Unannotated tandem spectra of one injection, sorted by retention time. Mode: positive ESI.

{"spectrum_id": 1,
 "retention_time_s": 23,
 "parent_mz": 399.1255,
 "mz_array": [399.1261,381.1126],
 "intensity_array": [100,14]}

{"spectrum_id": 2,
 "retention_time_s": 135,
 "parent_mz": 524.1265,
 "mz_array": [365.0838,163.0370,203.0522,366.0898,185.0394,164.0421,423.0548,339.0357,325.0895,362.0858,181.0488,307.0828],
 "intensity_array": [100,84,15,11,10,7,6,4,4,4,3,3]}

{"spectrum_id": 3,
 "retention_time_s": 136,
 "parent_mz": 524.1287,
 "mz_array": [365.0843,163.0373,203.0520,164.0409,325.0909,366.0866,362.0743,185.0416,127.0392,181.0478,261.0294,145.0300,135.0408,307.0791,311.0410,293.0281,165.0418],
 "intensity_array": [100,84,19,11,9,9,9,8,6,5,5,5,5,4,4,3,3]}

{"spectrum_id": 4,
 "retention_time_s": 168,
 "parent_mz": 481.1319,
 "mz_array": [317.0814,481.1337,318.0880],
 "intensity_array": [100,62,9]}

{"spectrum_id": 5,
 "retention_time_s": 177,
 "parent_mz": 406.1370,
 "mz_array": [207.1014,209.1158,222.0634,147.0787,131.0846,149.0955,225.1089,247.0916,213.0565,195.1060],
 "intensity_array": [100,82,51,48,41,39,31,31,25,24]}

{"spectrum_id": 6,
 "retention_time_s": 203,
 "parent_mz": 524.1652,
 "mz_array": [177.0533,178.0567,145.0260,367.0922,524.1632,353.1586,512.1468,339.1081,237.0290,321.1013],
 "intensity_array": [100,15,10,7,7,7,6,5,4,3]}

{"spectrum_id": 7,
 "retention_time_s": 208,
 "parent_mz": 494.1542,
 "mz_array": [177.0528,145.0284,178.0569,321.0938,151.0753,163.0395],
 "intensity_array": [100,19,12,9,8,7]}

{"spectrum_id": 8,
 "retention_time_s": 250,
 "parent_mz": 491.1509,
 "mz_array": [491.1516,163.0377,177.0527,164.0419,145.0268,135.0440,361.0869,178.0568,447.1666,379.1030,315.1041,136.0767,321.0948,307.0802,325.0927,300.1913,147.0436,331.0788],
 "intensity_array": [100,60,25,8,7,5,4,4,4,3,3,2,2,2,2,2,2,2]}

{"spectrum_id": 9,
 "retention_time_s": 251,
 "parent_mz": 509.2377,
 "mz_array": [177.0532,121.0275,145.0270,283.0797,139.0385,178.0570,321.0974,339.1071,265.0695,163.0368,209.1177,227.1246,109.0283,146.0310,322.0995],
 "intensity_array": [100,40,20,13,12,11,9,6,6,3,3,3,3,2,2]}

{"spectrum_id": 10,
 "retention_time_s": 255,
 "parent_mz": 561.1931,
 "mz_array": [177.0528,561.1965,178.0565,145.0264,179.0605,340.1116,321.0936,146.0311,339.1055,323.1038,322.0976,559.1599,389.1479,558.1962,349.0899,207.1049,317.0483,350.0942],
 "intensity_array": [100,60,49,12,9,7,6,5,3,3,3,3,3,3,2,2,2,2]}

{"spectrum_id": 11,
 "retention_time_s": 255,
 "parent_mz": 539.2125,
 "mz_array": [151.0374,177.0541,378.1295,163.0395,289.0680,288.0532,145.0301,169.0480,332.1260,178.0569,152.0417,287.0540,207.0993,413.1035,290.0758,313.0882,379.1328,225.1112,167.1035,153.0149,314.0953,164.0374],
 "intensity_array": [100,77,29,27,20,16,15,14,14,11,10,9,8,7,7,6,6,5,5,5,5,5]}

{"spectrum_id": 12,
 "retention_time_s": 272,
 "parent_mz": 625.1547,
 "mz_array": [622.0287,287.0538,623.0315,177.0530,540.0052,288.0566,477.9871,558.0161,393.9706,301.0687,475.9922,455.9873],
 "intensity_array": [100,51,21,13,12,8,6,5,3,3,3,3]}

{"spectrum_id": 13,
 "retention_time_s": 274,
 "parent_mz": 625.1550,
 "mz_array": [622.0284,623.0313,287.0536,540.0051,177.0531,477.9883,558.0159,475.9926,393.9682,455.9881,415.9701,288.0585],
 "intensity_array": [100,20,15,11,9,5,4,3,3,2,2,2]}

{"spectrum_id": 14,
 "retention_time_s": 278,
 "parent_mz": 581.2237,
 "mz_array": [177.0537,178.0582,145.0285,321.0952,271.0612,163.0378,339.1066,165.0869,195.0647],
 "intensity_array": [100,16,12,7,5,5,4,4,4]}

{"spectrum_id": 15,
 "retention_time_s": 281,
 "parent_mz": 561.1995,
 "mz_array": [315.0849,316.0883,177.0533,178.0569],
 "intensity_array": [100,16,12,2]}

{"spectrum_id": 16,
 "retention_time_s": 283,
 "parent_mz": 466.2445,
 "mz_array": [136.0609,285.1826,137.0635,163.0397,267.1760,331.1899,105.0310,287.0561,215.1080],
 "intensity_array": [100,18,11,6,5,3,3,3,2]}

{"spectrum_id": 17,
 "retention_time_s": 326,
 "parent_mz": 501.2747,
 "mz_array": [501.2770,314.2099,188.0690,315.2154,163.0365,146.0557,499.3172,372.2215,297.1808,144.0780,315.0866],
 "intensity_array": [100,94,28,22,9,8,8,6,5,4,4]}

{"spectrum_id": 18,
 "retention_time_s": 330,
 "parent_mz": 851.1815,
 "mz_array": [163.0379,492.1034,294.0511,312.0596,491.0956,293.0432,164.0415,493.1047,473.0830,295.0588,474.0882,653.1318,330.0705,455.0751,135.0435,268.0735,145.0276,313.0621,181.0461,445.0903],
 "intensity_array": [100,41,25,14,13,10,9,8,8,5,4,4,4,3,3,3,3,2,2,2]}

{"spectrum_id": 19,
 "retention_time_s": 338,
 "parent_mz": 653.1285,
 "mz_array": [312.0616,492.1034,491.0982,448.2480,311.0531,493.1135,180.0408,313.0701,163.0376,295.0562,283.0591,294.0487,296.0553,473.0863,449.2569,455.0823,314.0726,474.0892,494.1107],
 "intensity_array": [100,77,41,33,32,20,15,15,14,12,10,8,7,6,6,6,5,5,5]}

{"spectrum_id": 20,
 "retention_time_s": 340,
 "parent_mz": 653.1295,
 "mz_array": [448.2476,312.0609,492.1006,491.0983,449.2521,311.0535,493.1073,313.0655,163.0370,180.0392,295.0531,283.0594,294.0517,297.1814,653.1235,267.0580,473.0826,476.2355,291.1472,134.0372,301.1736,463.1089,231.1030],
 "intensity_array": [100,99,62,51,31,25,24,20,17,15,11,9,9,8,7,6,6,6,6,5,5,4,4]}

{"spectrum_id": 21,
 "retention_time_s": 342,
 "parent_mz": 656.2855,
 "mz_array": [301.1786,329.1737,656.2862,273.1840,283.1681,267.1728,448.2478,215.1053,259.0949,330.1777,302.1823,285.1837,274.1866,311.1623,284.1711,243.1355,449.2519,225.1266,268.1777,231.1357,271.1673,260.0995,241.1204,297.1852,265.1594,286.1840,259.1278,312.1645,197.0931,245.1138,216.1082,331.1828],
 "intensity_array": [100,88,80,59,35,30,30,23,19,18,17,16,12,9,9,8,8,7,4,4,3,3,3,3,3,3,2,2,2,2,2,2]}

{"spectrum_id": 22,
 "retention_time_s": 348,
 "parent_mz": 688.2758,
 "mz_array": [163.0377,180.0636,134.0593,164.0423,301.1803,329.1726,138.0528,273.1857,283.1655,259.0950,181.0682,215.1067,267.1730,284.1690],
 "intensity_array": [100,19,11,11,10,8,7,6,6,4,3,3,2,2]}

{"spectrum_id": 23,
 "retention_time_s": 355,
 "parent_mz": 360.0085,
 "mz_array": [257.1159,244.1071,300.1700,232.1070,231.0981,229.0842,217.0855,299.1612,285.1484,317.1734,230.0897,271.1664,245.1124,229.1153,218.0913,326.2090,201.0894,187.0760,205.0832,243.1010,241.1212,173.0602,215.0690,233.1105,299.1976,240.1391,283.1599,202.0987,289.1888,281.1497,223.1121,204.0756,301.1951,202.0630,243.1712,189.0944],
 "intensity_array": [100,95,56,51,43,37,19,18,17,16,15,12,12,11,11,10,9,9,8,8,8,7,7,7,7,6,6,6,6,6,5,5,5,4,4,4]}

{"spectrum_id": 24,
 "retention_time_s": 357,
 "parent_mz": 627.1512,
 "mz_array": [163.0377,624.0349,295.0574,447.1042,164.0421,145.0282,268.0702,135.0440,269.0758,267.0626,313.0710,314.0756,161.0587,249.0554,285.0742,625.0370,205.0509,296.0661,160.0490,255.0650,448.1132,187.0408,499.1024],
 "intensity_array": [100,13,13,11,10,8,7,6,6,6,5,4,4,4,3,3,3,2,2,2,2,2,2]}

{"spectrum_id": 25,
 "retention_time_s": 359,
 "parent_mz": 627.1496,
 "mz_array": [624.0329,163.0371,295.0582,447.1108,268.0737,542.0112,625.0422,623.0305,161.0591,135.0439,296.0577,145.0245,115.0552,429.0938,448.1080,267.0695,164.0427,476.9977,477.9958,205.0486],
 "intensity_array": [100,86,21,14,12,12,12,10,10,9,7,7,6,6,6,6,5,5,5,5]}

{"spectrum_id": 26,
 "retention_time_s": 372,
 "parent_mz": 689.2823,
 "mz_array": [689.2842,180.0640,163.0379,658.2617,671.2797,659.2733,301.1828,329.1776,360.1061,361.2003,283.1664,285.1841,657.2315,633.0718,672.2796,556.2028,134.0586,273.1809,323.1524],
 "intensity_array": [100,46,25,18,11,10,10,8,8,6,6,5,5,5,5,5,5,4,4]}

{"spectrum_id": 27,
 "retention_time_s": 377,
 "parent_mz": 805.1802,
 "mz_array": [295.0580,607.1240,492.1038,163.0376,491.0983,294.0510,284.0661,608.1304,446.0964,437.1954,312.0626,293.0471,181.0488,493.1072,311.0534,438.1953,296.0587,139.0364,445.0916,653.1323,164.0397,455.0740,135.0432,283.0645,609.1343,447.1100,267.0640,285.0672,137.0200,456.0735,182.0518,654.1403],
 "intensity_array": [100,63,59,55,48,39,34,27,24,22,17,16,16,14,14,13,13,13,13,12,10,9,8,6,6,6,6,6,5,4,4,4]}

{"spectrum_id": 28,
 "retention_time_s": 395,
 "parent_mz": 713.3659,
 "mz_array": [383.1822,353.1706,384.1855,354.1764,401.1920,371.1823,385.1888],
 "intensity_array": [100,27,25,6,3,3,3]}

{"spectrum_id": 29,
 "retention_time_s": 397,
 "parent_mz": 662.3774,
 "mz_array": [331.1895,285.1837,332.1927,286.1872,303.1943,267.1729,243.1364,215.1052,289.1420,313.1787,304.1979,333.1956,287.1928,268.1763,191.1051,275.1263,245.1517],
 "intensity_array": [100,99,24,20,19,14,6,5,5,4,4,3,3,3,3,2,2]}

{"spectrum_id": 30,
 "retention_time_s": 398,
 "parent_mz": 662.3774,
 "mz_array": [331.1893,285.1836,332.1924,286.1871,303.1942,267.1730,243.1365,215.1053,289.1418,313.1782,304.1975,268.1761,333.1952,191.1053,287.1926,275.1261,245.1517,225.1256],
 "intensity_array": [100,99,20,19,18,14,6,5,5,4,4,3,3,3,3,2,2,2]}

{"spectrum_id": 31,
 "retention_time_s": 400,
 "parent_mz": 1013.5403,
 "mz_array": [353.1715,354.1746,371.1818,683.3563,355.1796,372.1846,684.3596],
 "intensity_array": [100,20,13,7,3,3,3]}

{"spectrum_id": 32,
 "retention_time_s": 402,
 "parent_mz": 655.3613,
 "mz_array": [325.1758,326.1796,353.1702,323.1519,343.1848,371.1808,327.1840,327.2330,354.1684,355.1913,331.1957,285.1831,307.1641],
 "intensity_array": [100,32,15,7,4,4,3,3,3,3,3,2,2]}

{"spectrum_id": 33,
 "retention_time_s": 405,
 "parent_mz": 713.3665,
 "mz_array": [383.1819,353.1725,381.1677,384.1853,354.1773,382.1716,355.1823,385.1897,163.0394,371.1780,401.1937,337.1799,307.1646,399.1750],
 "intensity_array": [100,56,34,19,12,11,7,6,5,5,4,4,4,4]}

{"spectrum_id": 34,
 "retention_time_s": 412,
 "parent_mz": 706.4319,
 "mz_array": [345.2053,367.1873,299.1994,346.2084,373.1840,300.2023,385.1977,536.2785,368.1915,373.6855,317.2098,536.7800,303.1569,347.2119,361.2351,382.1891],
 "intensity_array": [100,95,27,22,9,5,5,5,4,4,4,3,3,3,2,2]}

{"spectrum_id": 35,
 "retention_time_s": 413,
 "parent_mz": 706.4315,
 "mz_array": [367.1874,345.2052,299.1995,346.2095,361.2343,385.1984,368.1888,300.2022,317.2086,362.2362],
 "intensity_array": [100,58,18,12,9,5,5,5,2,2]}

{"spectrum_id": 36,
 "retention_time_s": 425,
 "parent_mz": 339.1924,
 "mz_array": [339.1925,308.1726,107.0872,309.1839],
 "intensity_array": [100,5,2,2]}

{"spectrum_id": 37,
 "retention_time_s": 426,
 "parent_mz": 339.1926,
 "mz_array": [339.1921,308.1746,309.1771,311.2020],
 "intensity_array": [100,6,1,1]}

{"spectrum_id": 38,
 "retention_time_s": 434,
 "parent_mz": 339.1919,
 "mz_array": [339.1915,321.1823,225.1548,322.1847,337.1783,247.1504],
 "intensity_array": [100,38,16,14,13,6]}

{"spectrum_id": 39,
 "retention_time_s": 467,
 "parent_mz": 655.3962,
 "mz_array": [341.2076,337.1765,339.1896,497.3114,338.1801,342.2111,497.8156,270.1359,498.3150,347.2074,359.2196,653.2945],
 "intensity_array": [100,32,12,10,9,9,4,2,2,2,2,2]}

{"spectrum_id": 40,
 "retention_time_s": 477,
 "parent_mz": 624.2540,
 "mz_array": [622.0287,540.0047,477.9886,558.0178,605.2365,545.2187,393.9694,475.9924],
 "intensity_array": [100,10,4,4,3,3,2,2]}

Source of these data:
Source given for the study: food metagenome
Acquired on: maXis
Method: dilution 1x
Project: GFOP - subsets - Qemistree
Accession: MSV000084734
